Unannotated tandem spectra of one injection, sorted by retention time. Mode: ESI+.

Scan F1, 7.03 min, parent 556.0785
mz,intensity
102.066,42
124.080,60
133.085,100
146.093,36
155.099,33
168.107,25
177.112,79
190.119,14
199.126,23
221.139,28
243.150,13
265.166,14
304.153,28
388.306,13
413.183,27
435.822,28
436.321,13
441.842,54
442.342,39
512.251,27
513.426,26
530.261,25

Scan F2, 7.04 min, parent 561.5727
mz,intensity
102.066,35
104.052,37
124.080,43
129.101,26
133.085,100
146.093,32
155.098,24
177.113,54
199.124,19
221.138,30
288.137,30
304.154,57
329.183,26
388.304,19
441.841,47
442.344,37
448.847,26
530.259,21
549.322,21
554.317,25
557.416,25
558.419,27

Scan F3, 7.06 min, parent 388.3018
mz,intensity
95.085,2
129.102,11
257.197,3
289.216,1
294.892,4
295.227,2
344.147,6
345.151,2
366.335,1
368.284,1
369.950,1
374.291,2
376.780,4
377.281,2
382.302,11
382.967,4
383.300,2
385.292,24
385.793,9
385.944,1
386.295,2
388.306,100

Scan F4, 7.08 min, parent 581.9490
mz,intensity
102.066,60
117.090,7
124.080,56
129.069,6
129.102,19
133.085,82
134.088,7
144.076,14
146.093,25
155.099,26
166.090,10
168.107,11
177.112,49
188.103,11
190.119,8
199.125,18
210.115,10
221.139,20
304.154,40
305.157,9
479.840,9
581.955,100

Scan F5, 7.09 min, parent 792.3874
mz,intensity
129.102,9
130.065,25
133.085,16
159.092,41
253.097,7
270.123,15
284.124,8
296.124,25
304.155,18
312.134,25
330.146,11
413.182,100
414.185,17
431.192,28
432.195,7
512.251,60
513.253,24
530.261,24
531.264,8
581.952,12
582.454,11
643.343,6

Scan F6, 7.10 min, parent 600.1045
mz,intensity
102.066,29
117.091,7
124.079,32
129.069,8
133.085,74
146.093,24
155.098,31
168.107,16
177.112,51
199.126,20
221.139,29
243.150,9
265.164,13
304.154,87
305.158,17
322.165,12
438.304,11
574.945,10
581.955,100
582.456,69
582.956,28
583.454,7

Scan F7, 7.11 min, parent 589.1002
mz,intensity
102.066,40
124.080,54
133.085,85
146.093,40
155.099,38
168.107,25
177.112,65
188.102,15
190.119,15
199.127,16
221.139,24
243.150,13
265.163,15
270.244,12
304.154,100
305.159,14
322.164,16
432.369,12
561.938,29
562.440,14
567.934,12
569.415,13

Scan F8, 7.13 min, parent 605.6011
mz,intensity
102.066,8
124.080,9
129.069,6
133.085,20
146.094,6
155.099,5
175.075,5
177.111,14
199.125,6
221.139,5
232.130,4
304.154,100
305.157,16
322.165,13
328.185,4
368.290,6
442.849,10
443.349,5
581.954,76
582.456,56
582.954,20
583.458,5

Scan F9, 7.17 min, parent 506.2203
mz,intensity
100.111,5
102.066,16
120.080,7
124.080,10
129.069,8
129.101,13
133.086,19
142.047,15
146.094,8
177.112,6
233.164,6
245.185,4
258.110,5
261.160,6
297.158,6
304.153,7
315.131,7
341.148,7
359.158,62
360.161,13
388.305,4
506.226,100

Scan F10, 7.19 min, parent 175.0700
mz,intensity
101.001,4
103.053,6
105.070,3
115.053,8
116.049,21
117.056,11
128.061,15
129.069,12
130.065,50
131.070,12
132.079,4
133.064,4
144.044,100
145.046,10
155.060,5
159.067,43
160.071,6

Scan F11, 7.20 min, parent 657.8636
mz,intensity
102.066,44
117.091,7
124.080,48
129.101,7
133.085,100
144.077,14
146.093,27
155.099,23
166.090,13
168.107,12
177.112,56
188.103,11
190.119,8
199.125,17
210.116,10
221.138,18
243.151,8
304.154,35
322.165,7
328.188,20
329.182,15
459.228,7

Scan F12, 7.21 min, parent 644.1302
mz,intensity
100.111,4
102.067,11
117.090,4
124.080,12
133.085,31
146.093,8
155.098,8
157.065,3
166.090,4
168.107,6
177.112,24
199.125,9
221.138,9
232.130,6
243.151,5
265.165,3
304.154,100
305.158,18
322.165,13
354.275,4
482.885,4
483.390,4

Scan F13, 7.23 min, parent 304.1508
mz,intensity
95.085,6
105.069,3
109.100,3
115.054,13
128.061,9
129.069,100
129.101,10
130.072,13
132.081,4
133.064,23
155.060,3
157.065,14
175.076,4
192.103,4

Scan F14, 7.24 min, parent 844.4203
mz,intensity
104.052,29
154.086,21
169.133,42
197.128,41
237.123,66
296.197,39
301.122,41
340.170,23
354.203,17
368.163,35
386.175,19
395.266,17
413.276,51
432.163,25
609.342,66
610.345,23
627.353,100
628.354,30
681.365,18
780.430,95
781.433,40
844.425,21

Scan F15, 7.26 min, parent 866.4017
mz,intensity
703.345,4
802.410,100
803.413,40
804.415,13
805.418,3
866.406,38

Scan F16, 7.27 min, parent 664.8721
mz,intensity
102.066,9
124.079,11
133.085,20
143.118,7
177.112,12
187.107,31
225.123,48
243.134,39
314.207,35
329.182,65
330.185,10
342.202,100
343.206,19
344.147,71
345.150,10
428.249,21
473.242,48
474.245,13
579.334,10
586.326,18
642.380,13
664.878,8

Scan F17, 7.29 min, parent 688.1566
mz,intensity
102.066,35
117.091,13
124.080,48
133.085,100
144.076,22
146.094,27
155.099,26
166.091,21
168.108,12
177.112,56
210.114,12
221.138,34
232.130,14
243.151,21
254.141,14
265.162,14
544.274,16
574.945,29
575.447,15
683.851,24
684.349,19
684.860,12

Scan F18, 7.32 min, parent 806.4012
mz,intensity
130.064,26
144.065,9
159.092,32
187.087,6
253.098,8
260.140,7
263.142,6
270.123,17
284.125,7
296.124,21
312.134,23
330.145,11
403.197,6
413.182,100
414.185,22
431.192,39
432.195,9
526.265,64
527.269,19
544.276,20
545.279,7
657.360,7

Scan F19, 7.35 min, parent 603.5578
mz,intensity
102.066,41
117.090,11
124.080,53
131.070,7
133.085,100
144.076,11
146.093,42
155.098,31
166.090,11
168.106,17
177.112,62
188.103,11
190.120,10
199.125,21
210.116,7
221.139,30
232.129,7
243.151,15
258.145,13
265.164,12
309.190,7
371.228,7

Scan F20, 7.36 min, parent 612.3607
mz,intensity
102.066,41
117.090,7
124.080,56
131.069,7
133.085,100
144.076,13
146.093,34
155.098,28
166.090,18
168.107,20
177.112,59
188.103,8
190.120,10
199.125,19
210.116,7
221.138,32
232.129,9
243.151,13
265.165,15
309.191,9
610.006,9
610.342,8

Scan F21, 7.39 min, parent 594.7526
mz,intensity
102.066,44
117.090,9
124.080,43
131.070,8
133.085,100
134.089,6
144.076,13
146.093,41
155.099,31
166.090,10
168.108,12
175.096,5
177.112,67
188.104,8
190.120,9
199.125,24
210.117,7
221.139,32
232.130,5
243.152,12
265.164,11
309.191,8

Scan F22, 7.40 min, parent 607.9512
mz,intensity
102.066,44
117.090,8
124.080,52
131.069,8
133.085,100
144.076,9
146.094,31
155.099,32
166.090,12
168.107,21
177.112,57
188.104,9
199.125,17
210.117,7
221.139,29
232.130,7
243.151,12
258.145,7
265.164,10
604.865,31
605.366,23
605.867,8

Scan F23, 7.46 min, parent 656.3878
mz,intensity
102.066,37
117.091,9
124.080,55
133.085,100
144.076,17
146.093,32
155.098,31
166.090,22
168.107,18
177.112,59
188.103,15
190.120,8
199.125,18
210.117,12
212.133,7
221.138,26
232.129,10
243.151,12
254.143,7
265.165,14
367.136,58
368.138,10

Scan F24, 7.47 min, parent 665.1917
mz,intensity
102.066,40
117.090,9
124.080,43
131.070,8
133.085,100
144.077,23
146.094,43
155.099,27
166.089,16
168.107,26
175.097,8
177.112,69
188.103,19
190.119,12
199.125,21
210.116,8
221.138,34
232.129,10
243.149,15
265.164,13
309.190,8
342.204,14

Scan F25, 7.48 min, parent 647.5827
mz,intensity
102.066,42
117.090,10
124.080,40
133.085,100
144.077,12
146.093,37
155.098,26
166.090,16
168.107,17
177.112,57
188.103,14
190.120,10
199.125,17
210.116,13
221.139,29
232.129,11
243.151,15
265.164,14
309.191,7
367.136,12
512.249,6
530.262,6

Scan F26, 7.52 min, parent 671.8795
mz,intensity
102.066,38
124.079,46
133.085,92
144.076,15
146.093,40
155.098,26
166.089,14
168.106,18
177.112,46
188.104,15
199.125,16
201.123,23
221.139,18
225.123,43
243.135,34
314.208,29
329.180,16
342.203,100
343.199,45
442.266,23
473.243,48
656.396,14

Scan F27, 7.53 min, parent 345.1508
mz,intensity
95.084,44
96.044,14
98.094,21
103.052,13
105.067,13
107.084,23
109.100,24
112.074,13
114.091,30
121.099,13
123.116,16
124.073,13
126.055,13
129.103,97
135.114,17
139.089,12
147.116,18
155.070,100
173.081,29
174.092,14
195.147,21
257.198,13

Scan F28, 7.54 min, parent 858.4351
mz,intensity
104.052,38
154.086,20
169.133,42
183.149,24
197.128,33
211.144,23
237.123,67
255.133,19
301.122,61
310.212,31
340.169,27
368.164,49
386.174,21
409.281,21
427.291,43
432.162,18
623.357,59
624.360,23
641.368,94
642.372,35
794.444,100
795.448,50

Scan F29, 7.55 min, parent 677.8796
mz,intensity
102.066,43
117.090,16
124.080,41
129.102,21
133.085,100
144.077,16
146.093,26
155.100,18
166.089,25
168.108,16
177.113,39
188.104,22
203.102,33
210.116,21
221.138,21
239.139,18
328.224,24
345.177,49
356.218,66
357.221,16
444.243,18
487.258,33

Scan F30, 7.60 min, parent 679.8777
mz,intensity
102.066,50
117.091,11
124.080,54
129.102,11
133.085,100
144.076,24
146.094,34
155.099,24
166.090,29
168.107,17
177.112,52
188.104,20
199.124,13
203.103,18
210.116,13
221.139,18
232.129,12
328.222,15
345.177,29
356.218,37
444.246,10
487.258,19

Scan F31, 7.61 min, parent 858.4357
mz,intensity
104.051,32
169.133,48
197.128,45
237.124,40
251.139,27
296.196,37
301.122,30
315.138,16
340.171,15
368.163,40
382.180,19
413.276,18
427.291,40
432.161,16
609.341,25
623.357,42
627.354,33
641.369,67
642.369,32
794.443,100
795.447,49
858.441,20

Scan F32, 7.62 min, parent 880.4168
mz,intensity
133.085,7
703.345,4
816.426,100
817.428,47
818.429,12
819.426,4
880.421,39

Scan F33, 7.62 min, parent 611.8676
mz,intensity
102.066,62
111.072,8
117.090,8
124.080,58
133.085,100
134.090,6
144.076,26
146.093,35
155.099,22
166.090,20
168.107,15
177.112,47
188.102,24
190.120,10
199.125,11
210.116,12
221.117,7
221.138,18
232.129,12
243.151,6
254.143,7
611.874,16

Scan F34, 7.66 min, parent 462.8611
mz,intensity
100.112,47
102.066,57
124.079,30
129.102,83
133.085,41
146.094,22
177.110,23
307.747,29
378.288,29
378.791,20
379.968,57
383.969,36
385.297,21
394.335,27
444.858,44
445.362,30
445.865,20
453.867,100
454.366,49
454.870,37
456.323,20
461.304,22

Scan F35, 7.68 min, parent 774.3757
mz,intensity
130.065,44
150.058,16
159.092,100
173.128,18
187.088,15
201.123,31
263.142,79
270.124,36
275.106,26
284.137,18
312.134,77
314.207,20
369.192,27
388.190,32
395.172,44
413.182,64
414.185,14
463.258,27
494.240,26
512.250,35
756.372,14
774.383,29

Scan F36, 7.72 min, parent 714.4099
mz,intensity
102.066,57
115.074,14
117.090,15
124.079,75
129.103,10
133.086,100
144.076,33
146.093,33
166.089,23
168.107,19
177.112,45
188.105,15
193.110,11
201.123,11
210.117,10
221.140,15
270.124,12
314.207,12
371.170,15
583.325,12
696.404,16
714.416,13

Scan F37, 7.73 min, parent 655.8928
mz,intensity
102.066,54
117.090,12
124.080,52
131.070,6
133.085,100
134.089,6
144.076,14
146.093,33
155.098,27
166.090,15
168.107,16
177.112,52
188.103,11
190.120,10
199.124,13
210.116,7
212.133,5
221.138,18
232.131,5
243.150,8
265.163,5
342.202,7

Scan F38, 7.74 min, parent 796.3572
mz,intensity
102.066,35
115.073,9
117.090,13
124.080,30
130.064,7
131.070,8
133.085,90
144.076,29
146.094,20
155.098,19
166.090,32
168.108,8
177.112,46
188.102,22
190.120,10
210.117,8
221.137,13
232.129,10
276.154,7
552.243,8
794.402,81
796.364,100

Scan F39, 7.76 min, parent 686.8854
mz,intensity
102.066,45
117.090,17
124.080,52
133.085,100
144.076,25
146.093,38
155.099,23
166.090,17
168.107,16
177.112,45
188.103,15
190.120,9
199.125,13
221.138,19
232.129,9
243.151,8
267.172,10
328.223,9
356.217,19
359.193,13
370.234,10
487.258,11

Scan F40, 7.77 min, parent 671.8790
mz,intensity
102.066,42
117.090,17
124.080,46
129.102,24
133.085,78
146.093,35
155.098,17
177.112,41
187.108,38
200.128,15
221.138,19
239.139,22
328.223,35
329.182,93
330.185,16
356.217,100
357.221,20
428.251,29
487.258,53
572.326,14
600.343,15
642.381,21

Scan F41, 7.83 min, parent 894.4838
mz,intensity
102.066,16
117.090,4
120.079,6
124.080,12
131.070,4
133.086,22
144.076,6
146.092,7
177.113,10
185.129,8
188.104,4
218.118,4
301.155,5
319.166,8
429.270,5
466.234,6
677.379,4
731.375,4
830.440,100
831.443,48
832.443,16
833.447,5

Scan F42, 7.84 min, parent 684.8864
mz,intensity
102.066,49
124.080,62
129.102,16
133.085,100
144.077,21
146.093,29
166.090,25
168.107,16
177.112,45
187.108,15
203.102,34
221.138,15
253.154,31
271.166,14
342.237,26
345.178,60
356.219,23
370.233,73
371.236,21
444.247,16
487.258,16
501.273,34

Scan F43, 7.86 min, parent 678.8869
mz,intensity
102.066,17
124.080,20
133.085,33
143.117,13
146.094,15
177.112,18
187.108,38
200.128,10
215.139,14
253.154,61
271.165,42
329.182,74
330.185,12
342.238,28
370.233,100
371.237,20
428.250,22
501.274,43
502.277,13
579.334,12
614.359,15
642.380,18

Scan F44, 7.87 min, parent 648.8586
mz,intensity
102.066,48
117.090,17
124.080,59
129.101,20
133.085,100
144.076,22
144.102,10
146.093,41
155.098,22
166.090,17
168.107,16
172.096,15
177.112,49
188.103,16
199.125,12
211.108,14
221.138,18
300.192,26
328.187,67
329.185,15
459.227,20
563.321,12

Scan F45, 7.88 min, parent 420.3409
mz,intensity
95.084,9
109.100,5
123.115,3
126.091,5
371.808,7
374.813,4
380.813,4
381.316,3
389.327,24
389.829,11
390.331,4
393.822,5
402.829,7
403.326,3
411.340,100
411.842,53
412.344,17
412.843,3
420.346,5

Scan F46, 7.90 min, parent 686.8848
mz,intensity
102.066,46
117.090,23
124.080,47
129.101,10
133.085,100
144.076,26
146.093,31
155.099,19
166.090,20
168.107,17
177.112,54
188.103,15
199.125,14
203.102,11
210.115,12
221.138,21
253.154,14
342.239,16
345.177,30
370.234,45
444.246,10
501.274,20

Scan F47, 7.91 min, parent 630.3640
mz,intensity
102.066,61
115.074,5
117.090,13
124.080,57
131.069,10
133.085,100
134.090,6
144.076,15
146.093,43
155.099,33
166.090,13
168.107,16
175.096,7
177.112,53
188.104,8
190.120,7
199.125,14
210.116,10
221.138,19
232.129,14
265.165,6
370.235,5

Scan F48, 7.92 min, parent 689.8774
mz,intensity
102.066,45
117.090,18
124.080,51
133.085,100
144.076,14
146.093,38
155.099,19
166.089,18
168.106,14
177.112,54
188.103,12
199.125,11
203.103,13
210.116,10
221.138,16
253.154,12
267.169,13
342.239,12
345.177,28
370.233,33
384.248,15
501.273,13

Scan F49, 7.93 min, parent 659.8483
mz,intensity
102.066,55
117.090,16
124.080,75
133.085,100
144.076,13
146.093,44
155.098,30
166.090,17
168.107,21
177.112,58
188.103,10
199.125,17
201.123,15
221.139,21
225.123,20
243.134,17
265.165,12
314.207,14
342.202,50
343.199,36
455.286,31
568.369,12

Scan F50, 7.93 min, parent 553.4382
mz,intensity
99.079,6
100.111,20
102.066,71
111.072,6
117.090,12
124.080,69
131.070,6
133.085,100
134.089,6
144.076,13
146.093,46
155.098,33
166.090,12
168.107,12
177.112,51
188.103,8
199.125,21
210.117,6
221.139,17
232.131,8
241.191,6
368.291,21

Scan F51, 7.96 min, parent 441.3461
mz,intensity
95.084,10
109.100,7
120.080,14
126.091,15
129.101,5
154.085,14
237.123,20
301.123,18
372.816,7
373.309,13
384.190,6
410.335,6
414.827,6
423.340,24
423.839,14
424.338,10
424.377,7
432.345,100
432.847,48
433.349,21
433.849,9
441.352,19

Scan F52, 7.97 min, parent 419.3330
mz,intensity
95.085,7
109.064,4
109.100,5
123.116,3
126.091,7
370.800,5
373.806,6
379.806,3
388.319,19
388.821,8
392.813,5
393.315,3
401.818,7
402.321,3
410.332,100
410.833,49
411.335,15
411.838,4
419.339,6

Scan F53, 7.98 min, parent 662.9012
mz,intensity
102.066,53
117.090,16
124.080,51
131.070,9
133.085,100
144.077,17
146.093,37
155.099,23
166.090,24
168.106,17
177.112,46
188.103,10
199.125,12
210.116,8
221.138,17
225.123,11
232.129,9
314.207,9
329.182,9
342.203,23
343.201,12
455.287,14

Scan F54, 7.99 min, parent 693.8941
mz,intensity
102.066,49
117.090,14
124.080,45
133.085,100
144.076,16
146.093,28
155.098,21
166.090,17
168.107,23
177.112,41
188.103,11
203.102,14
221.139,19
267.170,28
285.180,16
345.177,27
356.219,12
359.193,13
370.234,19
384.248,29
515.288,11
689.879,11

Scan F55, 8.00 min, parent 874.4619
mz,intensity
120.080,60
169.133,25
183.149,38
197.129,18
211.143,23
237.123,75
255.134,17
301.122,48
310.212,36
354.201,16
356.197,44
384.192,68
402.203,19
409.281,19
427.292,30
448.190,24
639.386,68
640.389,25
657.396,100
658.398,42
810.472,86
811.473,45

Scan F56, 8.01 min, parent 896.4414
mz,intensity
832.453,100
833.456,45
834.460,11
896.448,30

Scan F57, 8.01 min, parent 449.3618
mz,intensity
95.085,11
100.111,6
121.099,9
123.116,9
166.122,6
319.204,6
341.170,11
379.825,9
380.316,16
380.816,7
381.318,6
397.835,6
412.829,5
421.837,6
422.337,6
430.349,23
430.849,15
431.345,9
439.353,100
439.855,59
440.353,31
440.847,9

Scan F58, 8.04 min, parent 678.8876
mz,intensity
102.066,51
124.080,48
129.102,32
133.085,82
146.093,31
168.107,20
177.112,48
187.108,21
201.123,30
239.140,23
253.155,21
328.223,38
329.182,43
342.239,19
343.198,73
356.218,100
370.234,54
442.266,30
487.258,59
501.276,22
579.333,19
656.396,23

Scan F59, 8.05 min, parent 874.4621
mz,intensity
120.080,60
169.134,48
183.150,18
197.128,36
237.123,50
251.139,36
296.197,35
301.122,37
315.137,22
356.197,31
384.192,52
398.209,33
427.291,29
448.189,20
625.370,33
639.385,51
640.389,20
643.380,48
657.395,84
658.398,34
810.470,100
811.476,48

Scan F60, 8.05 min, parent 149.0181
mz,intensity
95.087,9
100.916,9
103.053,100
104.008,7
104.046,7
104.068,9
105.070,7
108.015,9
109.075,5
111.042,9
117.055,26
117.914,7
119.063,8
121.028,53
122.967,6
124.098,5
131.048,22
132.078,22
134.060,7
135.111,6
147.091,7
149.020,11

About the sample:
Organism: Photorhabdus or Xenorhabdus
Mass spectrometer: impact
Study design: A screen of 114 Photorhabdus and Xenorhabdus strains from Thailand, each extracted with methanol after growth in two different media. The aim is to profile the secondary metabolites of the strains.
Preparation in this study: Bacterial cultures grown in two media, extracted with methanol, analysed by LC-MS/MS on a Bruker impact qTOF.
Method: Bruker impact qTOF LC-MS/MS
Material: bacterial culture extract
Extract: methanol
Title: PhotoXeno Thai screen
